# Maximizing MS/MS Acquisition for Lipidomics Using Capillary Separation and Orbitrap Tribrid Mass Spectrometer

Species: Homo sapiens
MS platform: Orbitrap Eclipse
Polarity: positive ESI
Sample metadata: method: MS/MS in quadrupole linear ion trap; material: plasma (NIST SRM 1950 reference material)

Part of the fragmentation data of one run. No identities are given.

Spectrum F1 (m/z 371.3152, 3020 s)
strong (>30%): 72.9791 91.1190 284.8860 286.9880 357.0600
medium (5-30%): 56.9230 75.0530 92.9751 101.1100 102.0960 111.0060 112.1200 121.0590 128.9890 129.9840 149.0480 166.9940 168.9990 187.0680 268.8800 270.8221 285.8490 286.2460 301.1740 354.9480 355.3011 359.6850 360.1050

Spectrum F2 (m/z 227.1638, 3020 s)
strong (>30%): 54.9451 83.0991
medium (5-30%): 73.0201
weak (<5%): 57.0000 68.9970 81.0900 95.0660 97.0731 100.0650 102.0671 107.1240 120.1000 121.0490 135.0900 149.0350 209.0890

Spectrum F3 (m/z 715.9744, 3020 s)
strong (>30%): 121.0220 383.8430 425.7801 467.7500 482.8701 509.8110 513.8430 541.9271 577.8940 605.0360
medium (5-30%): 371.8981 381.6521 382.7631 397.8650 398.7970 399.9490 424.7220 440.4780 440.8290 468.1250 471.7420 494.0011 494.7811 508.8101 520.8190 521.2341 541.5930 562.8351

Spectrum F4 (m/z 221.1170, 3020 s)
strong (>30%): 72.9721 73.9501 90.9341 92.0851
medium (5-30%): 56.9540 75.0271 87.0481 88.0470 133.9570 138.0990 165.9060 180.0371 204.0790
weak (<5%): 80.9880 93.0320 94.9860 95.9670 102.0670 119.1140 136.0671 140.1330 149.0160 149.9650 164.9050 177.9610 192.1250 207.1900 208.0001

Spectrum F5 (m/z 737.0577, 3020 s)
strong (>30%): 102.0691 553.9510
medium (5-30%): 88.0770 183.8070 184.1430 357.1230 358.0391 385.9841 399.9790 400.8360 427.9210 469.4531 470.0451 484.7530 509.6980 510.9140 511.8850 512.6080 513.8040 526.9730 552.8531 554.3550 554.9310 579.1210 584.8830 585.9620 623.3181 660.0020

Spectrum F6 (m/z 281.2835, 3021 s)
strong (>30%): 57.0160 73.0490 90.9400 109.0890 150.9761 265.0641 266.9601
medium (5-30%): 68.9781 71.0150 80.9970 83.0840 94.9591 105.0921 110.9401 124.9590 135.1420 148.9630 150.0311 160.9411 163.1370 165.1731 183.1021 223.0231 224.9570 235.2200 238.9970 245.0061 263.0800

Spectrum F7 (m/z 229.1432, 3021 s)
strong (>30%): 69.1010 100.0380
medium (5-30%): 54.9701 57.0011 66.9430 83.0250 85.0650 95.1180 108.0240 114.0991 115.0840 141.0101 150.9680 169.0341
weak (<5%): 72.9580 81.0570 93.0620 99.0750 100.9660 106.9351 113.1340 121.0131 122.9021 133.0650 154.9790 173.0150 183.1070 211.1830

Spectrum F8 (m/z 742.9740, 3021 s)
strong (>30%): 495.8380 510.7710 537.8110 619.8920
medium (5-30%): 184.0751 383.6500 398.8851 411.8541 425.6940 426.8081 441.7520 442.7980 454.0110 468.2910 468.8091 469.3231 483.7990 502.8290 511.2701 513.6720 522.9041 524.7880 525.2840 535.5800 577.9600 619.1060 700.6190 701.0500

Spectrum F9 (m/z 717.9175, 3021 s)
strong (>30%): 400.6641 428.7590 442.8440 470.7881 495.7191 512.8750 523.8750 566.0300 580.8801 607.8600
medium (5-30%): 88.1251 184.0730 384.8390 385.8180 401.8270 425.4750 427.8750 443.8410 484.5330 484.9410 485.5191 498.6880 510.8390 538.6800 544.9791 551.6351 552.9410 593.7610

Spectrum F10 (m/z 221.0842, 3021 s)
strong (>30%): 148.9480
medium (5-30%): 44.9421 57.0350 73.0550 75.0370 91.0561 92.9641 177.0580 208.9570
weak (<5%): 58.9850 66.9981 69.0350 74.0140 83.0390 89.0460 92.0200 95.0810 97.0731 106.9710 109.0890 111.0470 120.9751 135.0280 138.9100 152.9090 163.0030 181.1230 208.2220

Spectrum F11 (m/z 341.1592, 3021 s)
strong (>30%): 72.9751 91.0530 99.0120
medium (5-30%): 56.9411 71.0541 81.0330 324.9781
weak (<5%): 74.9430 82.9650 85.0180 97.0080 111.0820 122.9901 125.0380 133.1020 134.8601 165.1540 170.9620 175.1920 224.8681 237.0871 269.0170 271.2060 273.1690 278.1710 285.2570 299.2010 305.1581

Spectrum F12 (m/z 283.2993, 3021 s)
strong (>30%): 88.0171 142.0970
medium (5-30%): 54.9370
weak (<5%): 211.1050

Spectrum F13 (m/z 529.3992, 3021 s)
strong (>30%): 102.1000 103.1260 184.0721
medium (5-30%): 70.9080 85.1111 88.0180 89.0250 101.1100 103.9480 127.1050 168.9551 170.9711 185.1230 257.0970 284.7610 308.2870 331.0540 367.0110 379.3810 384.6670 385.1790 392.4670 397.0950 435.2620 460.4110 470.3060 512.3550
weak (<5%): 341.3030

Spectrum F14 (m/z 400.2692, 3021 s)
strong (>30%): 56.9830 70.9831 83.0730 100.9480 111.0510 198.9851 200.0850 221.1120 239.1660 267.2110 277.3440 295.1580 400.2680
medium (5-30%): 57.8930 84.9411 89.0700 99.0020 112.0660 147.1281 193.0970 197.0350 212.9720 248.9930 259.1731 277.0340 298.9910 300.1081 356.7831

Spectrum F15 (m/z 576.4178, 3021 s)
strong (>30%): 72.9030 81.1050 82.0750 83.0990 84.9930 94.9730 168.0680 264.0990 421.3101 445.1871
medium (5-30%): 68.9740 135.0361 141.9640 163.1270 165.0761 194.2361 225.9130 239.1631 245.2311 297.1950 316.8801 333.2101 368.6760 406.7850 421.9840 439.3320 516.2370 558.5391

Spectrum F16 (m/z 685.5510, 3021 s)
strong (>30%): 359.8930 570.6600
medium (5-30%): 91.0820 102.1220 123.0300 167.0610 224.9581 239.2650 272.1091 286.0520 340.9160 355.0240 355.8910 359.1310 429.0630 429.9260 483.7820 490.2371 551.4960
weak (<5%): 73.9761 148.9720 172.0800 220.9820 342.0830 441.5260 485.1490 571.4120 612.0950

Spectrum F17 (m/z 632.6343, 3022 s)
strong (>30%): 264.2030 466.8720 550.9041
medium (5-30%): 81.0460 252.1490 282.0721 354.8720 369.6541 369.9610 382.9720 395.7940 396.7500 398.9321 424.8330 438.8490 440.8621 453.8040 481.0141 481.6880 482.0370 493.0141 507.8320 509.0050 523.8370 524.3080 551.2930 602.5891 616.8730

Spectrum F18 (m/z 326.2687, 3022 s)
strong (>30%): 242.0510
medium (5-30%): 56.9771 59.0051 71.0291 85.0960 88.0450 89.1110 121.0980 182.9770 283.9220
weak (<5%): 94.9890 102.0091 103.0581 117.0710 123.1010 142.1670 147.0321 149.1800 165.1110 180.0010 181.0730 227.8690 228.2230 241.1290 265.9241 281.9871 284.3350 298.0750

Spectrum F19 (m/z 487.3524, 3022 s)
strong (>30%): 59.9530 88.0680 89.1061 102.1351 346.3300
medium (5-30%): 74.0960 81.0640 83.1140 120.9160 130.9790 157.1270 170.8860 198.0550 211.2000 217.7730 227.2150 229.0891 242.2020 247.1280 270.0100 272.2620 358.8470 413.1870 415.2220 416.7580 426.8830 427.3860 469.1541

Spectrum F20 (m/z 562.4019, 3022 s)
strong (>30%): 88.1000 102.0981
medium (5-30%): 89.0620 125.0110 149.8150 194.9911 255.1051 263.1270 268.8871 281.7400 284.2160 328.6891 347.1051 367.2010 396.1030 404.1410 407.1801 415.6991 426.3390 429.0990 484.3080 484.9521 486.4040 498.8860 514.6780 520.6110 532.0190 545.4440

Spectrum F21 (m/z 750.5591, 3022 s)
strong (>30%): 184.0200
medium (5-30%): 361.1931 392.2530 611.4001 708.9051
weak (<5%): 85.9041 95.0280 102.0951 107.0891 117.0680 161.1141 202.9271 323.1051 360.8640 363.2940 369.2171 569.3770 569.6960 570.7740 574.9400 582.5250 614.3770 632.8420 655.8100 679.6041 697.0730 699.6850 706.6830

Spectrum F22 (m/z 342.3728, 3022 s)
strong (>30%): 99.0140 100.0330
medium (5-30%): 54.9530 56.9720 59.0030 71.0500 72.9960 81.0090 83.9611 84.9990 90.9261 98.0560 164.9550 166.1611 250.0431 299.9810
weak (<5%): 71.9561 91.8681 95.0510 97.1310 125.0970 141.9741 247.9870 265.1060 290.3270 324.2340 325.7931 336.1810

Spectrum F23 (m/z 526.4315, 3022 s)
strong (>30%): 89.0160 123.1251 133.0570 284.0791 327.0460 476.3310
medium (5-30%): 85.0830 86.0100 87.9770 177.1361 202.0960 212.9531 228.0870 242.1741 284.7230 331.1020 363.4100 375.7501 385.2591 415.4650 426.1731 431.2450 437.4380 441.7330 454.4260 460.2640 476.9970 482.9890

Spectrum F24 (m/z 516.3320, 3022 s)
strong (>30%): 102.1400 221.0270 225.1390 239.1320
medium (5-30%): 71.0781 73.0040 88.0840 90.9370 103.1281 110.9890 119.1491 148.8550 166.9010 202.1671 213.2120 227.2290 241.1840 281.1590 284.7370 285.0771 295.0700 318.2821 351.0520 354.8420 355.1891 356.0750 427.3560 450.1940

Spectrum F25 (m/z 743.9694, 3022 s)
strong (>30%): 412.7610 454.7690 496.8340 511.7650 538.9340 620.9270
medium (5-30%): 356.7031 371.8690 384.7350 399.7660 427.0160 427.7031 428.2310 441.8220 442.8610 453.9611 469.1630 469.7110 470.0770 483.8801 484.7570 497.4471 510.6120 512.1381 525.8411 538.4520 578.9150 701.8550

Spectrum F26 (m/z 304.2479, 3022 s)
strong (>30%): 69.0281 111.1490
medium (5-30%): 54.9880 98.9210 112.9720 215.1981
weak (<5%): 74.0701 84.9871 87.9691 91.0190 103.1340 107.0671 109.0750 110.8460 120.9501 123.0410 143.0520 145.0700 149.0030 159.8760 173.9310 178.2020 198.9991 201.0610 229.0351 248.2171 261.9800 287.2140

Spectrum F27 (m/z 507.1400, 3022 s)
strong (>30%): 123.0550 381.7020
medium (5-30%): 101.9260 104.1001 115.1040 124.0881 142.9660 184.1761 191.0391 272.3241 311.9590 353.9170 354.2971 367.6970 396.1010 411.9750 424.1710 427.0390 439.1561 439.8370 465.4090 465.8200 479.7320 490.0610
weak (<5%): 202.0981 348.8700 405.0310 467.5110

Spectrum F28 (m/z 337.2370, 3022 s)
strong (>30%): 56.9290 58.9370 83.0320 85.1060 87.0350 95.0200 136.9631 193.1061 221.1100 249.2820 277.1421
medium (5-30%): 68.9190 71.0760 121.1460 122.9560 161.0960 165.0240 173.1271 175.0660 178.8820 216.9731 219.0931 230.9771 239.0211 281.0391 301.1350 309.0420 319.3020

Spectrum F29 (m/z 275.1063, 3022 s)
strong (>30%): 105.0610 197.0300
medium (5-30%): 56.9001 68.9721 71.0681 81.1050 89.0540 93.1281 95.1050 97.0890 101.0261 106.9370 108.9960 110.9420 121.1291 123.0310 134.9351 136.9840 144.9110 147.0130 148.9600 150.9181 175.1010 177.2190 231.1261 232.9170 233.2930 257.1111

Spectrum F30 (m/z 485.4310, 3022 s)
strong (>30%): 58.9020 102.0690
medium (5-30%): 88.0120 193.2030 201.9131 283.9500 284.2760 285.2821 324.2970 356.7230 386.0460 401.0610 402.1341 415.6510 429.9581 449.2801
weak (<5%): 68.9440 133.0810 134.9870 243.0650 266.9860 310.0820 365.7120 372.9960 374.0041 398.2780 429.2550 439.0350
